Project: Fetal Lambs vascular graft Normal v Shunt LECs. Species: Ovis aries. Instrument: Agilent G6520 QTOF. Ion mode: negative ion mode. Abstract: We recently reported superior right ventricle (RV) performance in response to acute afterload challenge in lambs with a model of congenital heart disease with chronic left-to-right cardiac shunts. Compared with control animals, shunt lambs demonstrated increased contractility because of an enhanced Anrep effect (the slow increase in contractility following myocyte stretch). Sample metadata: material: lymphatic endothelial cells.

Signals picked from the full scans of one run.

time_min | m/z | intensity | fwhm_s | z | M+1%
28.76 | 305.217 | 1.4e3 | 49 | - | -
28.76 | 293.182 | 1.4e3 | 22 | - | -
28.77 | 254.902 | 1.4e3 | 9 | - | -
28.77 | 439.112 | 1.3e3 | 24 | - | -
28.77 | 414.845 | 1.2e3 | 9 | - | -
28.77 | 116.071 | 1.0e3 | 27 | - | -
28.77 | 297.155 | 1.0e3 | 9 | - | -
28.77 | 361.011 | 8.8e2 | 27 | - | -
28.79 | 412.835 | 1.7e3 | 22 | - | -
28.79 | 252.905 | 1.0e3 | 7 | - | -
28.81 | 243.967 | 1.1e3 | 109 | - | -
28.81 | 339.198 | 9.2e2 | 17 | - | -
28.82 | 867.005 | 9.3e2 | 43 | - | -
28.82 | 156.950 | 9.3e2 | 11 | - | -
28.82 | 337.896 | 9.3e2 | 20 | - | -
28.84 | 304.988 | 1.4e3 | 16 | - | -
28.86 | 192.882 | 1.7e3 | 60 | - | -
28.86 | 440.857 | 1.2e3 | 73 | - | -
28.91 | 208.070 | 1.5e3 | 69 | - | -
28.91 | 252.902 | 1.3e3 | 18 | - | -
28.92 | 397.864 | 1.6e3 | 52 | - | -
28.92 | 352.854 | 1.5e3 | 26 | - | -
28.92 | 997.014 | 1.4e3 | 136 | - | -
28.92 | 196.880 | 1.3e3 | 20 | - | -
28.94 | 241.216 | 9.8e2 | 15 | - | -
28.96 | 121.035 | 1.7e3 | 32 | - | -
28.96 | 439.119 | 9.4e2 | 8 | - | -
28.96 | 165.012 | 9.4e2 | 14 | - | -
28.96 | 473.852 | 8.8e2 | 16 | - | -
28.97 | 193.024 | 2.1e3 | 6 | - | -
28.97 | 310.901 | 1.3e3 | 39 | - | -
28.97 | 436.867 | 1.2e3 | 8 | - | -
28.97 | 173.960 | 1.2e3 | 9 | - | -
28.99 | 129.091 | 1.0e3 | 100 | - | -
28.99 | 252.905 | 9.7e2 | 12 | - | -
29.01 | 293.183 | 1.4e3 | 9 | - | -
29.01 | 396.217 | 1.2e3 | 86 | - | -
29.06 | 234.920 | 9.6e2 | 28 | - | -
29.07 | 305.220 | 1.2e3 | 8 | - | -
29.09 | 438.856 | 1.4e3 | 48 | - | -
29.09 | 882.995 | 9.9e2 | 27 | - | -
29.09 | 253.027 | 9.6e2 | 19 | - | -
29.11 | 325.186 | 2.0e3 | 12 | - | -
29.11 | 293.188 | 1.2e3 | 5 | - | -
29.11 | 402.976 | 9.7e2 | 36 | - | -
29.12 | 410.858 | 1.5e3 | 7 | - | -
29.12 | 194.934 | 1.5e3 | 27 | - | -
29.12 | 323.005 | 9.0e2 | 12 | - | -
29.14 | 342.961 | 1.1e3 | 83 | - | -
29.14 | 156.951 | 9.7e2 | 10 | - | -
29.14 | 295.227 | 9.3e2 | 33 | - | -
29.14 | 220.924 | 9.1e2 | 16 | - | -
29.16 | 304.987 | 1.6e3 | 114 | - | -
29.16 | 129.091 | 1.1e3 | 61 | - | -
29.16 | 434.877 | 9.9e2 | 7 | - | -
29.17 | 284.266 | 1.2e3 | 8 | - | -
29.19 | 412.831 | 1.5e3 | 6 | - | -
29.19 | 297.152 | 8.9e2 | 10 | - | -
29.21 | 196.877 | 1.2e3 | 11 | - | -
29.21 | 247.057 | 8.9e2 | 11 | - | -
29.22 | 218.923 | 1.3e3 | 93 | - | -
29.22 | 330.984 | 1.0e3 | 14 | - | -
29.22 | 222.024 | 9.7e2 | 12 | - | -
29.26 | 280.236 | 1.3e3 | 43 | - | -
29.27 | 193.022 | 2.0e3 | 18 | - | -
29.31 | 325.183 | 2.3e3 | 18 | 1 | 25
29.31 | 412.835 | 1.8e3 | 18 | - | -
29.31 | 115.076 | 1.4e3 | 130 | - | -
29.31 | 398.864 | 1.2e3 | 12 | - | -
29.31 | 1008.026 | 9.1e2 | 43 | - | -
29.31 | 172.830 | 8.9e2 | 58 | - | -
29.32 | 194.935 | 1.6e3 | 7 | - | -
29.34 | 337.899 | 9.9e2 | 35 | - | -
29.36 | 201.112 | 1.3e3 | 88 | - | -
29.36 | 370.870 | 1.0e3 | 28 | - | -
29.36 | 994.039 | 9.7e2 | 12 | - | -
29.37 | 286.912 | 1.4e3 | 11 | - | -
29.37 | 155.948 | 1.1e3 | 7 | - | -
29.39 | 277.204 | 9.3e2 | 9 | - | -
29.39 | 285.099 | 9.2e2 | 19 | - | -
29.41 | 276.946 | 1.5e3 | 52 | - | -
29.42 | 218.926 | 9.6e2 | 13 | - | -
29.42 | 444.945 | 9.2e2 | 9 | - | -
29.44 | 254.899 | 1.5e3 | 11 | - | -
29.44 | 161.005 | 9.6e2 | 20 | - | -
29.46 | 247.058 | 1.1e3 | 20 | - | -
29.46 | 395.869 | 1.1e3 | 43 | - | -
29.46 | 210.927 | 9.8e2 | 14 | - | -
29.47 | 395.864 | 1.1e3 | 21 | - | -
29.47 | 247.052 | 1.0e3 | 13 | - | -
29.49 | 408.861 | 1.4e3 | 68 | - | -
29.49 | 196.882 | 1.2e3 | 20 | - | -
29.49 | 297.152 | 9.2e2 | 16 | - | -
29.49 | 402.980 | 9.1e2 | 8 | - | -
29.51 | 352.854 | 1.4e3 | 33 | - | -
29.51 | 235.181 | 1.4e3 | 58 | - | -
29.52 | 410.858 | 1.6e3 | 32 | 1 | 29
29.52 | 310.901 | 1.1e3 | 13 | - | -
29.52 | 432.902 | 9.2e2 | 33 | - | -
29.52 | 361.011 | 8.8e2 | 8 | - | -
29.54 | 534.806 | 1.3e3 | 40 | - | -
29.54 | 177.041 | 1.0e3 | 40 | - | -
29.54 | 985.001 | 9.7e2 | 13 | - | -
29.56 | 194.891 | 1.9e3 | 10 | - | -
29.56 | 194.933 | 1.4e3 | 11 | - | -
29.56 | 436.861 | 1.2e3 | 17 | - | -
29.56 | 476.839 | 9.4e2 | 16 | - | -
29.57 | 243.967 | 1.2e3 | 26 | - | -
29.57 | 174.957 | 1.1e3 | 59 | - | -
29.57 | 116.072 | 1.0e3 | 29 | - | -
29.57 | 462.898 | 9.1e2 | 7 | - | -
29.57 | 209.005 | 9.1e2 | 14 | - | -
29.59 | 293.183 | 1.6e3 | 52 | - | -
29.59 | 780.028 | 1.2e3 | 254 | - | -
29.59 | 855.978 | 9.8e2 | 45 | - | -
29.61 | 410.853 | 1.2e3 | 18 | - | -
29.62 | 254.903 | 1.5e3 | 16 | - | -
29.62 | 330.983 | 1.0e3 | 24 | - | -
29.62 | 297.154 | 9.3e2 | 13 | - | -
29.62 | 186.971 | 9.0e2 | 27 | - | -
29.64 | 908.053 | 1.3e3 | 68 | - | -
29.66 | 227.201 | 2.0e3 | 282 | - | -
29.66 | 969.001 | 1.1e3 | 40 | - | -
29.66 | 323.008 | 1.0e3 | 14 | - | -
29.67 | 233.042 | 1.4e3 | 11 | - | -
29.67 | 342.958 | 1.1e3 | 19 | - | -
29.67 | 470.896 | 8.9e2 | 4 | - | -
29.71 | 460.913 | 9.0e2 | 8 | - | -
29.72 | 256.235 | 2.0e3 | 16 | - | -
29.72 | 278.944 | 1.6e3 | 64 | - | -
29.72 | 286.912 | 1.4e3 | 40 | - | -
29.72 | 439.116 | 1.2e3 | 27 | - | -
29.72 | 984.985 | 9.7e2 | 5 | - | -
29.72 | 402.979 | 9.6e2 | 11 | - | -
29.74 | 282.251 | 2.2e3 | 157 | - | -
29.74 | 284.266 | 1.6e3 | 38 | - | -
29.74 | 438.856 | 1.3e3 | 46 | - | -
29.74 | 161.002 | 1.0e3 | 23 | - | -
29.74 | 182.964 | 9.5e2 | 18 | - | -
29.76 | 440.855 | 1.0e3 | 18 | - | -
29.76 | 156.948 | 9.5e2 | 10 | - | -
29.79 | 194.934 | 1.6e3 | 31 | - | -
29.81 | 173.957 | 1.1e3 | 60 | - | -
29.81 | 380.970 | 1.1e3 | 23 | - | -
29.81 | 1016.980 | 1.0e3 | 7 | - | -
29.82 | 291.199 | 1.6e3 | 137 | - | -
29.82 | 339.200 | 1.2e3 | 45 | - | -
29.82 | 176.929 | 9.7e2 | 10 | - | -
29.82 | 243.966 | 9.7e2 | 10 | - | -
29.84 | 434.871 | 1.1e3 | 14 | - | -
29.84 | 1008.025 | 9.8e2 | 23 | - | -
29.86 | 352.850 | 1.3e3 | 13 | - | -
29.87 | 330.979 | 9.3e2 | 31 | - | -
29.87 | 310.903 | 8.8e2 | 20 | - | -
29.89 | 397.866 | 1.0e3 | 14 | - | -
29.91 | 297.246 | 9.4e2 | 12 | - | -
29.92 | 410.855 | 1.6e3 | 15 | - | -
29.92 | 436.860 | 1.4e3 | 54 | - | -
29.92 | 439.111 | 1.1e3 | 8 | - | -
29.94 | 141.017 | 1.9e3 | 20 | - | -
29.94 | 445.187 | 1.1e3 | 35 | - | -
29.96 | 342.960 | 1.2e3 | 13 | - | -
29.96 | 406.864 | 1.1e3 | 105 | - | -
29.96 | 323.009 | 9.7e2 | 20 | - | -
29.97 | 544.969 | 9.7e2 | 29 | - | -
29.99 | 252.904 | 1.3e3 | 34 | - | -
29.99 | 155.947 | 1.1e3 | 63 | - | -
30.01 | 194.888 | 1.6e3 | 23 | - | -
30.01 | 305.218 | 1.4e3 | 48 | - | -
30.01 | 256.897 | 1.2e3 | 108 | - | -
30.01 | 440.859 | 1.1e3 | 9 | - | -
30.01 | 468.889 | 9.5e2 | 14 | - | -
30.02 | 412.834 | 1.5e3 | 8 | - | -
30.02 | 233.045 | 1.4e3 | 105 | - | -
30.02 | 1008.030 | 9.4e2 | 16 | - | -
30.04 | 243.968 | 1.1e3 | 23 | - | -
30.04 | 155.945 | 9.9e2 | 16 | - | -
30.04 | 203.012 | 9.3e2 | 6 | - | -
30.04 | 336.964 | 9.2e2 | 14 | - | -
30.06 | 247.058 | 1.0e3 | 22 | - | -
30.06 | 116.071 | 9.2e2 | 20 | - | -
30.07 | 223.024 | 1.0e3 | 38 | - | -
30.07 | 297.242 | 9.7e2 | 16 | - | -
30.09 | 414.844 | 1.1e3 | 16 | - | -
30.14 | 121.034 | 1.6e3 | 65 | - | -
30.16 | 706.994 | 1.5e3 | 268 | - | -
30.16 | 241.214 | 1.1e3 | 24 | - | -
30.17 | 218.924 | 1.3e3 | 70 | - | -
30.17 | 235.183 | 1.1e3 | 7 | - | -
30.17 | 247.054 | 1.0e3 | 6 | - | -
30.17 | 156.948 | 9.1e2 | 22 | - | -
30.19 | 984.990 | 1.2e3 | 24 | - | -
30.21 | 397.861 | 8.9e2 | 13 | - | -
30.22 | 278.942 | 1.0e3 | 7 | - | -
30.24 | 297.152 | 1.1e3 | 89 | - | -
30.24 | 342.957 | 9.6e2 | 11 | - | -
30.26 | 969.002 | 1.0e3 | 46 | - | -
30.27 | 192.993 | 1.5e3 | 7 | - | -
30.27 | 291.196 | 1.0e3 | 4 | - | -
30.29 | 292.890 | 2.0e3 | 46 | - | -
30.29 | 456.832 | 1.2e3 | 34 | - | -
30.29 | 135.970 | 1.1e3 | 54 | - | -
30.31 | 336.897 | 2.1e3 | 67 | - | -
30.31 | 305.215 | 1.7e3 | 9 | - | -
30.31 | 408.857 | 1.3e3 | 15 | - | -
30.31 | 177.044 | 9.8e2 | 4 | - | -
30.31 | 249.975 | 9.5e2 | 29 | - | -
30.31 | 402.971 | 9.0e2 | 12 | - | -
30.32 | 280.235 | 1.2e3 | 72 | - | -
30.32 | 985.001 | 1.1e3 | 6 | - | -
30.34 | 1176.232 | 9.5e2 | 74 | - | -
30.36 | 339.197 | 9.2e2 | 14 | - | -
30.37 | 410.856 | 1.5e3 | 27 | - | -
30.37 | 807.990 | 1.2e3 | 120 | - | -
30.37 | 241.217 | 1.1e3 | 77 | - | -
30.37 | 252.906 | 9.0e2 | 9 | - | -
30.39 | 193.033 | 1.9e3 | 13 | - | -
30.39 | 233.044 | 1.7e3 | 100 | - | -
30.39 | 182.963 | 1.0e3 | 18 | - | -
30.39 | 476.845 | 9.0e2 | 27 | - | -
30.41 | 352.852 | 1.2e3 | 12 | - | -
30.41 | 181.003 | 1.1e3 | 41 | - | -
30.41 | 440.851 | 1.1e3 | 20 | - | -
30.41 | 177.041 | 1.0e3 | 22 | - | -
30.41 | 310.902 | 9.8e2 | 43 | - | -
30.42 | 254.901 | 1.6e3 | 48 | - | -
30.42 | 192.882 | 1.5e3 | 49 | - | -
30.42 | 243.968 | 1.3e3 | 35 | - | -
30.42 | 994.030 | 1.1e3 | 204 | - | -
30.42 | 295.229 | 1.0e3 | 19 | - | -
30.42 | 434.880 | 1.0e3 | 14 | - | -
30.44 | 293.182 | 1.5e3 | 49 | - | -
30.44 | 116.960 | 1.4e3 | 13 | - | -
30.44 | 544.961 | 9.9e2 | 91 | - | -
30.44 | 185.153 | 8.9e2 | 8 | - | -
30.46 | 286.911 | 1.3e3 | 65 | - | -
30.47 | 412.840 | 1.6e3 | 7 | - | -
30.47 | 882.998 | 1.2e3 | 111 | - | -
30.47 | 135.970 | 1.0e3 | 13 | - | -
30.49 | 241.215 | 1.1e3 | 6 | - | -
30.49 | 249.972 | 9.0e2 | 10 | - | -
30.51 | 155.946 | 9.2e2 | 49 | - | -
30.51 | 985.001 | 9.1e2 | 7 | - | -
30.54 | 121.035 | 1.4e3 | 16 | - | -
30.54 | 116.073 | 9.4e2 | 89 | - | -
30.54 | 222.024 | 9.2e2 | 16 | - | -
30.54 | 395.866 | 8.8e2 | 72 | - | -
30.56 | 284.268 | 1.5e3 | 41 | - | -
30.56 | 291.198 | 1.4e3 | 16 | - | -
30.57 | 192.994 | 1.8e3 | 16 | - | -
30.57 | 984.992 | 1.1e3 | 31 | - | -
30.57 | 444.946 | 9.5e2 | 9 | - | -
30.59 | 216.926 | 1.3e3 | 7 | - | -
30.59 | 174.955 | 1.2e3 | 27 | - | -
30.59 | 436.865 | 1.1e3 | 16 | - | -
30.59 | 352.856 | 9.9e2 | 7 | - | -
30.61 | 194.888 | 1.7e3 | 23 | - | -
30.61 | 196.878 | 1.6e3 | 21 | - | -
30.61 | 342.960 | 9.4e2 | 15 | - | -
30.64 | 292.892 | 1.9e3 | 20 | - | -
30.67 | 412.836 | 1.4e3 | 19 | - | -
30.67 | 439.125 | 1.1e3 | 7 | - | -
30.69 | 173.959 | 1.1e3 | 9 | - | -
30.69 | 397.863 | 9.2e2 | 35 | - | -
30.71 | 339.202 | 1.0e3 | 18 | - | -
30.71 | 247.055 | 1.0e3 | 30 | - | -
30.71 | 1031.016 | 8.9e2 | 130 | - | -
30.72 | 256.897 | 1.1e3 | 12 | - | -
30.74 | 277.205 | 9.0e2 | 19 | - | -
30.76 | 161.003 | 1.1e3 | 80 | - | -
30.77 | 171.138 | 2.0e3 | 9 | - | -
30.77 | 258.920 | 1.6e3 | 60 | - | -
30.77 | 305.216 | 1.5e3 | 19 | - | -
30.77 | 544.962 | 9.2e2 | 76 | - | -
30.79 | 284.269 | 1.3e3 | 12 | - | -
30.79 | 194.932 | 1.3e3 | 26 | - | -
30.79 | 339.197 | 1.1e3 | 7 | - | -
30.79 | 208.934 | 9.0e2 | 18 | - | -
30.81 | 323.009 | 9.3e2 | 25 | - | -
30.82 | 177.038 | 9.6e2 | 15 | - | -
30.82 | 165.003 | 8.8e2 | 8 | - | -
30.84 | 414.838 | 9.1e2 | 9 | - | -
30.87 | 171.135 | 2.4e3 | 4 | - | -
30.87 | 276.946 | 1.6e3 | 97 | - | -
30.87 | 208.070 | 1.3e3 | 116 | - | -
30.87 | 243.966 | 1.3e3 | 7 | - | -
30.89 | 276.949 | 1.4e3 | 10 | - | -
30.89 | 319.232 | 9.8e2 | 12 | - | -
30.91 | 984.994 | 1.3e3 | 94 | - | -
30.92 | 304.984 | 1.5e3 | 19 | - | -
30.92 | 352.856 | 1.1e3 | 8 | - | -
30.94 | 241.217 | 1.3e3 | 39 | - | -
30.94 | 252.902 | 1.2e3 | 93 | - | -
30.94 | 266.149 | 1.0e3 | 16 | - | -
30.94 | 445.185 | 1.0e3 | 11 | - | -
30.94 | 295.230 | 9.3e2 | 13 | - | -
30.96 | 243.968 | 1.1e3 | 52 | - | -
30.96 | 476.839 | 8.9e2 | 27 | - | -
30.96 | 277.195 | 8.8e2 | 8 | - | -
30.97 | 605.996 | 1.5e3 | 27 | - | -
30.99 | 436.866 | 1.3e3 | 11 | - | -
30.99 | 402.975 | 9.4e2 | 10 | - | -
31.01 | 410.856 | 1.7e3 | 172 | - | -
31.01 | 233.048 | 1.2e3 | 8 | - | -
31.01 | 484.941 | 1.0e3 | 44 | - | -
31.02 | 164.998 | 9.2e2 | 5 | - | -
31.04 | 352.851 | 1.0e3 | 15 | - | -
31.04 | 361.010 | 1.0e3 | 35 | - | -
31.04 | 486.940 | 9.5e2 | 25 | - | -
31.06 | 282.252 | 2.1e3 | 115 | - | -
31.06 | 436.861 | 1.3e3 | 36 | - | -
31.06 | 354.848 | 9.3e2 | 9 | - | -
31.07 | 194.933 | 1.3e3 | 8 | - | -
31.07 | 247.058 | 1.1e3 | 21 | - | -
31.07 | 430.968 | 9.1e2 | 9 | - | -
31.09 | 408.858 | 1.3e3 | 13 | - | -
31.09 | 352.854 | 1.2e3 | 16 | - | -
31.09 | 342.961 | 1.1e3 | 36 | - | -
31.09 | 266.151 | 8.9e2 | 91 | - | -
31.09 | 202.030 | 8.8e2 | 10 | - | -
31.11 | 194.890 | 1.9e3 | 10 | - | -
31.11 | 254.900 | 1.5e3 | 5 | - | -
31.11 | 223.024 | 1.1e3 | 29 | - | -
31.11 | 177.041 | 1.0e3 | 21 | - | -
31.11 | 266.148 | 9.2e2 | 11 | - | -
31.12 | 402.979 | 9.6e2 | 12 | - | -
31.16 | 256.897 | 1.3e3 | 68 | - | -
31.16 | 414.838 | 9.6e2 | 7 | - | -
31.17 | 222.030 | 8.9e2 | 7 | - | -
31.19 | 208.072 | 1.0e3 | 11 | - | -
31.21 | 121.036 | 1.4e3 | 60 | - | -
31.21 | 208.934 | 1.3e3 | 81 | - | -
31.22 | 424.837 | 1.0e3 | 6 | - | -
31.22 | 174.956 | 1.0e3 | 39 | - | -
31.22 | 241.215 | 9.9e2 | 11 | - | -
31.24 | 278.946 | 1.1e3 | 9 | - | -
31.24 | 138.019 | 9.3e2 | 70 | - | -
31.26 | 256.237 | 2.1e3 | 9 | - | -
31.26 | 280.234 | 1.1e3 | 10 | - | -
31.29 | 396.860 | 1.9e3 | 90 | 1 | 28
31.29 | 434.883 | 8.9e2 | 10 | - | -
31.31 | 192.880 | 1.6e3 | 12 | - | -
31.32 | 302.988 | 2.2e3 | 236 | - | -
31.32 | 445.185 | 1.2e3 | 28 | - | -
31.32 | 295.226 | 1.0e3 | 21 | - | -
31.34 | 280.237 | 1.2e3 | 57 | - | -
31.36 | 1161.970 | 9.2e2 | 204 | - | -
31.37 | 199.172 | 1.6e3 | 8 | - | -
31.37 | 319.230 | 1.2e3 | 217 | - | -
31.39 | 254.902 | 1.3e3 | 22 | - | -
31.39 | 177.041 | 9.5e2 | 19 | - | -
31.41 | 186.969 | 1.2e3 | 40 | - | -
31.41 | 241.220 | 9.3e2 | 6 | - | -
31.41 | 202.033 | 8.9e2 | 16 | - | -
31.42 | 292.891 | 1.7e3 | 92 | - | -
31.42 | 194.934 | 1.5e3 | 12 | - | -
31.42 | 208.070 | 1.2e3 | 22 | - | -
31.42 | 173.958 | 1.1e3 | 55 | - | -
31.42 | 187.007 | 1.0e3 | 36 | - | -
31.42 | 330.980 | 9.2e2 | 45 | - | -
31.42 | 402.979 | 9.2e2 | 9 | - | -
31.42 | 269.250 | 8.8e2 | 9 | - | -
31.44 | 247.059 | 1.2e3 | 15 | - | -
31.44 | 1032.981 | 9.0e2 | 117 | - | -
31.44 | 220.925 | 8.9e2 | 41 | - | -
31.46 | 474.842 | 1.9e3 | 44 | - | -
31.46 | 336.898 | 1.7e3 | 114 | - | -
31.46 | 254.899 | 1.4e3 | 17 | - | -
31.46 | 235.180 | 1.2e3 | 80 | - | -
31.47 | 258.920 | 1.7e3 | 56 | - | -
31.47 | 284.267 | 1.6e3 | 47 | - | -
31.52 | 336.895 | 1.6e3 | 7 | - | -
31.52 | 361.006 | 1.1e3 | 8 | - | -
31.52 | 209.003 | 8.8e2 | 52 | - | -
31.54 | 498.874 | 9.6e2 | 11 | - | -
31.56 | 412.836 | 1.3e3 | 14 | - | -
31.56 | 342.959 | 9.7e2 | 20 | - | -
31.57 | 192.883 | 1.6e3 | 53 | - | -
31.57 | 293.187 | 1.2e3 | 7 | - | -
31.57 | 1176.238 | 8.9e2 | 30 | - | -
31.59 | 241.216 | 1.1e3 | 10 | - | -
31.59 | 406.864 | 1.0e3 | 24 | - | -
31.62 | 177.043 | 1.1e3 | 23 | - | -
31.62 | 247.053 | 9.8e2 | 18 | - | -
31.62 | 164.999 | 9.6e2 | 10 | - | -
31.64 | 276.946 | 1.5e3 | 19 | - | -
31.64 | 310.903 | 9.0e2 | 21 | - | -
31.66 | 171.102 | 9.0e2 | 11 | - | -
31.67 | 280.235 | 1.1e3 | 18 | - | -
31.67 | 161.002 | 1.1e3 | 17 | - | -
31.67 | 1008.028 | 1.1e3 | 114 | - | -
31.67 | 156.948 | 9.7e2 | 41 | - | -
31.67 | 361.014 | 9.3e2 | 6 | - | -
31.69 | 691.972 | 1.1e3 | 14 | - | -
31.71 | 486.941 | 9.8e2 | 57 | - | -
31.72 | 305.218 | 1.8e3 | 46 | - | -
31.72 | 414.841 | 9.6e2 | 7 | - | -
31.72 | 208.011 | 9.0e2 | 22 | - | -
31.74 | 216.924 | 1.5e3 | 83 | - | -
31.74 | 277.199 | 9.5e2 | 15 | - | -
